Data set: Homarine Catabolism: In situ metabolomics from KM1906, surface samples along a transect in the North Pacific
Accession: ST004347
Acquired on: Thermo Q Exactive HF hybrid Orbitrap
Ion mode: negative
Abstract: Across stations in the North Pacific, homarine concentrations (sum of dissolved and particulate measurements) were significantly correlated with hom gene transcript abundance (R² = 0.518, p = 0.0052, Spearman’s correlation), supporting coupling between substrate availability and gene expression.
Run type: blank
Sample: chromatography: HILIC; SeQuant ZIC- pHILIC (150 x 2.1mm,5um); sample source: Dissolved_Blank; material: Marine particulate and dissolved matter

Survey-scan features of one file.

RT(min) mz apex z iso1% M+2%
2.33 122.966 8.7e4 - - -
2.34 194.939 3.3e5 - - -
2.34 102.055 1.4e5 - - -
2.34 134.972 1.0e5 - - -
2.34 117.018 7.3e4 - - -
2.34 63.961 7.0e4 - - -
2.34 228.932 6.9e4 - - -
2.36 174.954 2.3e5 - - -
2.36 137.035 1.7e5 - - -
2.36 169.098 9.6e4 - - -
2.37 234.932 1.3e5 - - -
2.37 87.008 7.1e4 - - -
2.37 123.957 4.8e4 - - -
2.37 93.000 4.4e4 - - -
2.39 162.959 9.8e4 - - -
2.39 188.939 9.0e4 - - -
2.39 61.036 7.3e4 - - -
2.39 170.027 6.5e4 - - -
2.40 156.954 8.3e4 - - -
2.42 156.943 9.1e4 - - -
2.42 311.902 6.2e4 - - -
2.42 170.996 5.9e4 - - -
2.43 114.935 3.3e5 - - -
2.43 123.044 7.6e4 - - -
2.43 92.024 6.0e4 - - -
2.43 215.082 5.9e4 - - -
2.45 155.946 1.2e5 - - -
2.45 146.024 6.4e4 - - -
2.46 151.006 6.5e4 - - -
2.48 227.108 1.0e5 - - -
2.48 167.057 8.6e4 - - -
2.50 125.899 1.6e5 - - -
2.50 100.039 5.5e4 - - -
2.51 105.935 3.3e5 - - -
2.51 63.961 4.7e4 - - -
2.51 129.018 4.4e4 - - -
2.53 203.869 1.5e5 - - -
2.53 194.868 1.5e5 - - -
2.53 205.867 1.5e5 - - -
2.53 196.866 1.4e5 - - -
2.53 107.933 1.4e5 - - -
2.53 212.834 1.4e5 - - -
2.53 312.171 8.3e4 - - -
2.53 127.896 7.1e4 - - -
2.53 428.837 6.5e4 - - -
2.53 300.904 5.7e4 - - -
2.54 61.017 3.2e5 - - -
2.54 145.048 1.8e5 - - -
2.54 134.035 1.8e5 - - -
2.54 212.240 1.2e5 - - -
2.54 130.930 6.0e4 - - -
2.56 206.163 5.8e4 - - -
2.57 61.001 2.5e5 - - -
2.57 214.832 1.1e5 - - -
2.57 187.051 5.9e4 - - -
2.59 105.935 3.1e5 - - -
2.59 173.957 2.8e5 - - -
2.59 560.875 9.7e4 - - -
2.59 426.838 9.4e4 - - -
2.59 117.055 6.9e4 - - -
2.59 206.046 6.3e4 - - -
2.60 188.035 2.0e5 - - -
2.60 346.872 6.4e4 - - -
2.62 132.056 3.4e5 - - -
2.62 92.024 2.8e5 - - -
2.62 123.055 2.3e5 - - -
2.62 111.055 1.9e5 - - -
2.62 82.029 1.3e5 - - -
2.62 188.093 5.8e4 - - -
2.63 310.902 2.8e5 - - -
2.63 414.876 5.0e4 - - -
2.65 135.035 7.4e4 - - -
2.66 227.202 8.4e4 - - -
2.66 113.060 6.0e4 - - -
2.66 124.002 4.5e4 - - -
2.68 185.081 1.1e5 - - -
2.68 107.049 6.3e4 - - -
2.68 135.044 5.1e4 - - -
2.69 145.086 8.0e4 - - -
2.69 164.035 6.2e4 - - -
2.71 227.129 1.2e5 - - -
2.71 117.018 5.9e4 - - -
2.73 115.003 5.3e4 - - -
2.73 144.975 4.5e4 - - -
2.74 62.012 6.8e4 - - -
2.74 72.008 6.5e4 - - -
2.74 88.003 5.5e4 - - -
2.76 93.019 1.1e5 - - -
2.76 123.935 4.6e4 - - -
2.77 208.934 8.1e4 - - -
2.77 156.954 6.0e4 - - -
2.79 227.099 1.1e5 - - -
2.79 145.040 6.8e4 - - -
2.79 219.091 6.7e4 - - -
2.79 174.961 6.4e4 - - -
2.80 152.035 1.0e5 - - -
2.80 87.008 6.0e4 - - -
2.82 95.024 1.8e5 - - -
2.82 114.019 8.9e4 - - -
2.82 157.011 8.2e4 - - -
2.83 91.029 2.7e5 - - -
2.83 233.924 7.6e4 - - -
2.83 99.019 7.3e4 - - -
2.83 189.077 5.0e4 - - -
2.85 61.115 2.1e5 - - -
2.85 82.040 2.1e5 - - -
2.85 65.013 1.8e5 - - -
2.85 110.035 1.4e5 - - -
2.85 150.066 1.2e5 - - -
2.85 124.051 8.3e4 - - -
2.85 111.019 7.9e4 - - -
2.85 107.024 7.5e4 - - -
2.86 258.921 8.7e4 - - -
2.86 112.998 7.3e4 - - -
2.86 100.039 7.0e4 - - -
2.88 128.053 7.5e4 - - -
2.89 120.056 2.4e5 - - -
2.89 130.040 2.3e5 - - -
2.89 145.051 2.1e5 - - -
2.89 118.040 1.6e5 - - -
2.89 105.045 1.6e5 - - -
2.89 117.055 1.6e5 - - -
2.89 148.051 1.3e5 - - -
2.89 136.051 1.3e5 - - -
2.89 163.062 1.2e5 - - -
2.89 157.051 1.2e5 - - -
2.89 121.051 1.1e5 - - -
2.89 166.014 8.2e4 - - -
2.89 283.630 7.8e4 - - -
2.93 212.240 1.7e5 - - -
2.93 164.035 5.8e4 - - -
2.94 292.192 5.2e4 - - -
2.96 169.098 6.4e4 - - -
2.97 96.959 2.8e5 - - -
2.97 208.934 9.2e4 - - -
2.97 215.082 8.2e4 - - -
2.97 99.044 6.8e4 - - -
2.99 103.998 1.5e5 - - -
3.00 211.912 3.5e5 - - -
3.00 212.235 2.9e5 - - -
3.00 169.053 7.3e4 - - -
3.00 219.090 6.8e4 - - -
3.00 122.967 6.0e4 - - -
3.00 123.931 4.7e4 - - -
3.02 109.040 2.7e5 - - -
3.02 124.001 5.3e4 - - -
3.03 169.123 5.0e4 - - -
3.05 138.066 7.7e4 - - -
3.05 61.036 7.4e4 - - -
3.05 130.930 6.0e4 - - -
3.05 171.067 5.9e4 - - -
3.06 65.013 1.3e5 - - -
3.06 155.071 8.4e4 - - -
3.08 206.046 6.7e4 - - -
3.08 215.082 6.0e4 - - -
3.09 119.975 2.6e5 - - -
3.11 156.943 5.9e4 - - -
3.11 113.023 5.6e4 - - -
3.13 122.024 1.7e5 - - -
3.13 61.036 7.3e4 - - -
3.13 229.018 7.3e4 - - -
3.13 93.017 6.4e4 - - -
3.16 215.082 6.8e4 - - -
3.17 109.941 7.7e4 - - -
3.19 164.986 2.4e5 - - -
3.19 122.071 6.7e4 - - -
3.19 208.934 6.4e4 - - -
3.19 164.035 6.4e4 - - -
3.19 63.961 6.2e4 - - -
3.21 211.912 2.7e5 - - -
3.21 212.240 1.4e5 - - -
3.21 227.096 1.0e5 - - -
3.21 81.045 7.5e4 - - -
3.21 94.931 5.4e4 - - -
3.21 129.971 4.8e4 - - -
3.22 213.022 9.4e4 - - -
3.22 152.035 7.6e4 - - -
3.22 189.077 6.5e4 - - -
3.24 126.952 1.4e5 - - -
3.24 122.966 7.4e4 - - -
3.24 61.970 6.6e4 - - -
3.24 100.039 5.0e4 - - -
3.25 133.991 1.2e5 - - -
3.25 170.996 7.0e4 - - -
3.25 211.067 6.0e4 - - -
3.27 284.268 1.2e5 - - -
3.27 87.019 7.6e4 - - -
3.28 88.039 1.3e5 - - -
3.28 215.083 7.6e4 - - -
3.28 107.049 6.4e4 - - -
3.28 156.943 5.4e4 - - -
3.28 88.003 5.1e4 - - -
3.28 91.980 4.9e4 - - -
3.28 112.998 4.6e4 - - -
3.31 111.019 5.2e4 - - -
3.31 123.954 5.0e4 - - -
3.34 167.057 1.0e5 - - -
3.36 293.176 1.4e5 - - -
3.36 157.011 9.5e4 - - -
3.38 228.033 1.7e5 - - -
3.38 113.060 6.6e4 - - -
3.38 211.786 5.9e4 - - -
3.39 212.018 1.5e5 - - -
3.39 65.013 1.4e5 - - -
3.39 107.043 1.3e5 - - -
3.39 227.091 1.1e5 - - -
3.39 122.071 9.2e4 - - -
3.39 238.127 8.6e4 - - -
3.39 99.019 7.6e4 - - -
3.41 233.924 7.0e4 - - -
3.41 187.061 4.9e4 - - -
3.42 168.050 7.3e4 - - -
3.44 81.045 8.1e4 - - -
3.44 155.071 8.1e4 - - -
3.44 110.035 6.5e4 - - -
3.44 170.996 6.1e4 - - -
3.46 61.001 3.3e5 - - -
3.46 145.040 1.7e5 - - -
3.46 208.934 1.0e5 - - -
3.46 188.939 8.5e4 - - -
3.46 292.192 7.0e4 - - -
3.46 162.959 6.7e4 - - -
3.46 206.046 5.6e4 - - -
3.46 170.027 5.3e4 - - -
3.47 136.051 8.3e4 - - -
3.47 156.943 6.8e4 - - -
3.47 93.018 4.4e4 - - -
3.49 109.040 3.4e5 - - -
3.49 132.056 2.5e5 - - -
3.49 118.040 1.5e5 - - -
3.49 120.056 1.4e5 - - -
3.49 130.040 1.3e5 - - -
3.49 133.051 1.3e5 - - -
3.49 134.035 1.0e5 - - -
3.49 148.051 9.7e4 - - -
3.49 173.045 9.7e4 - - -
3.49 107.024 6.4e4 - - -
3.50 137.035 1.4e5 - - -
3.50 112.998 9.4e4 - - -
3.50 68.013 9.3e4 - - -
3.50 216.921 6.1e4 - - -
3.52 77.968 1.4e5 - - -
3.53 336.328 1.6e5 - - -
3.53 212.240 7.1e4 - - -
3.55 65.997 7.5e4 - - -
3.56 87.008 8.1e4 - - -
3.56 100.039 7.9e4 - - -
3.56 96.008 7.0e4 - - -
3.56 124.001 4.7e4 - - -
3.58 146.097 8.2e4 - - -
3.58 283.629 7.7e4 - - -
3.58 122.967 6.4e4 - - -
3.58 311.902 5.7e4 - - -
3.58 63.961 5.7e4 - - -
3.58 332.884 5.2e4 - - -
3.59 258.921 1.1e5 - - -
3.59 227.202 8.8e4 - - -
3.59 166.957 5.0e4 - - -
3.59 127.075 4.6e4 - - -
3.61 159.066 9.4e4 - - -
3.62 171.066 1.3e5 - - -
3.62 215.083 6.8e4 - - -
3.64 206.163 9.5e4 - - -
3.64 173.986 7.5e4 - - -
3.64 99.044 7.2e4 - - -
3.64 125.035 7.0e4 - - -
3.64 157.051 6.5e4 - - -
3.66 215.002 1.2e5 - - -
3.66 109.941 1.1e5 - - -
3.66 135.035 9.2e4 - - -
3.66 249.970 6.9e4 - - -
3.66 185.082 5.3e4 - - -
3.67 83.049 1.1e5 - - -
3.69 155.946 8.8e4 - - -
3.70 139.014 8.6e4 - - -
3.70 170.996 6.9e4 - - -
3.70 88.003 6.2e4 - - -
3.73 212.017 1.5e5 - - -
3.75 152.116 1.4e5 - - -
3.75 201.023 6.3e4 - - -
3.75 146.024 6.1e4 - - -
3.76 145.051 2.6e5 - - -
3.76 82.040 2.5e5 - - -
3.76 68.013 1.7e5 - - -
3.76 120.056 1.5e5 - - -
3.76 111.055 1.5e5 - - -
3.76 81.045 1.1e5 - - -
3.76 138.066 1.1e5 - - -
3.76 186.078 1.0e5 - - -
3.78 92.024 2.5e5 - - -
3.78 105.045 1.6e5 - - -
3.78 159.066 9.9e4 - - -
3.78 98.024 9.6e4 - - -
3.78 173.081 9.2e4 - - -
3.78 61.970 7.8e4 - - -
3.78 227.092 7.3e4 - - -
3.81 65.013 1.9e5 - - -
3.81 227.087 1.1e5 - - -
3.81 145.086 4.9e4 - - -
3.82 103.039 1.8e5 - - -
3.82 208.934 8.1e4 - - -
3.82 206.046 5.8e4 - - -
3.84 205.074 7.3e4 - - -
3.86 311.902 6.3e4 - - -
3.87 111.019 1.1e5 - - -
3.87 164.035 7.2e4 - - -
3.87 94.996 3.8e4 - - -
3.89 206.163 9.9e4 - - -
3.89 110.975 8.0e4 - - -
3.89 156.943 6.4e4 - - -
3.92 113.060 5.4e4 - - -
3.93 61.027 5.4e4 - - -
3.95 188.939 6.9e4 - - -
3.95 63.961 5.5e4 - - -
3.95 123.936 4.3e4 - - -
3.96 122.967 7.5e4 - - -
3.96 332.884 6.5e4 - - -
3.98 100.003 8.7e4 - - -
4.01 227.202 6.8e4 - - -
4.03 92.024 3.2e5 - - -
4.03 212.235 2.8e5 - - -
4.03 82.029 2.1e5 - - -
4.03 95.024 1.8e5 - - -
4.03 150.066 1.4e5 - - -
4.03 163.062 1.3e5 - - -
4.03 212.240 1.2e5 - - -
4.03 118.040 1.1e5 - - -
4.03 96.056 9.8e4 - - -
4.03 124.051 8.6e4 - - -
4.03 61.969 7.9e4 - - -
4.03 74.024 7.3e4 - - -
4.03 283.629 7.3e4 - - -
4.03 94.931 7.2e4 - - -
4.04 227.084 1.0e5 - - -
4.04 101.023 7.6e4 - - -
4.04 124.026 4.6e4 - - -
4.06 145.051 3.1e5 - - -
4.06 65.997 1.9e5 - - -
4.06 120.056 1.9e5 - - -
4.06 130.040 1.7e5 - - -
4.06 136.051 1.7e5 - - -
4.06 121.051 1.6e5 - - -
4.06 123.055 1.6e5 - - -
4.06 105.045 1.5e5 - - -
4.06 133.051 1.5e5 - - -
4.06 148.051 1.4e5 - - -
4.06 134.035 1.4e5 - - -
4.06 157.051 1.1e5 - - -
4.06 107.024 1.0e5 - - -
4.06 162.066 9.6e4 - - -
4.06 122.071 8.6e4 - - -
4.06 144.056 7.0e4 - - -
4.06 112.998 5.4e4 - - -
4.06 146.071 5.4e4 - - -
4.07 189.077 7.1e4 - - -
4.07 88.039 6.9e4 - - -
4.07 298.914 5.1e4 - - -
4.09 117.928 5.5e4 - - -
4.09 172.007 4.6e4 - - -
4.10 183.102 6.9e4 - - -
4.10 95.032 5.4e4 - - -
4.12 292.892 1.8e5 - - -
4.13 212.133 1.4e5 - - -
4.13 209.999 7.4e4 - - -
4.15 169.086 7.2e4 - - -
4.15 249.970 6.9e4 - - -
4.15 113.060 6.7e4 - - -
4.15 88.003 6.3e4 - - -
4.15 474.287 5.5e4 - - -
4.16 152.035 9.1e4 - - -
4.16 194.076 5.7e4 - - -
4.21 107.049 7.7e4 - - -
4.21 414.876 4.8e4 - - -
4.23 134.972 1.0e5 - - -
4.23 74.024 7.5e4 - - -
4.23 122.966 6.6e4 - - -
4.23 170.996 5.4e4 - - -
4.24 124.003 5.6e4 - - -
4.26 162.959 8.7e4 - - -
4.26 96.008 5.6e4 - - -
4.27 169.098 8.4e4 - - -
4.27 146.097 5.8e4 - - -
4.27 117.928 4.1e4 - - -
4.29 111.055 1.2e5 - - -
4.30 87.008 1.3e5 - - -
4.30 61.970 7.7e4 - - -
4.30 156.943 6.6e4 - - -
4.30 93.017 5.8e4 - - -
4.30 139.022 5.5e4 - - -
4.30 311.902 5.3e4 - - -
4.32 61.017 3.4e5 - - -
4.32 239.140 1.1e5 - - -
4.32 136.051 9.9e4 - - -
4.32 110.035 8.3e4 - - -
4.32 146.024 5.0e4 - - -
4.34 212.240 1.3e5 - - -
4.34 234.921 7.0e4 - - -
4.34 100.039 5.7e4 - - -
4.34 311.985 5.0e4 - - -
4.35 113.023 5.2e4 - - -
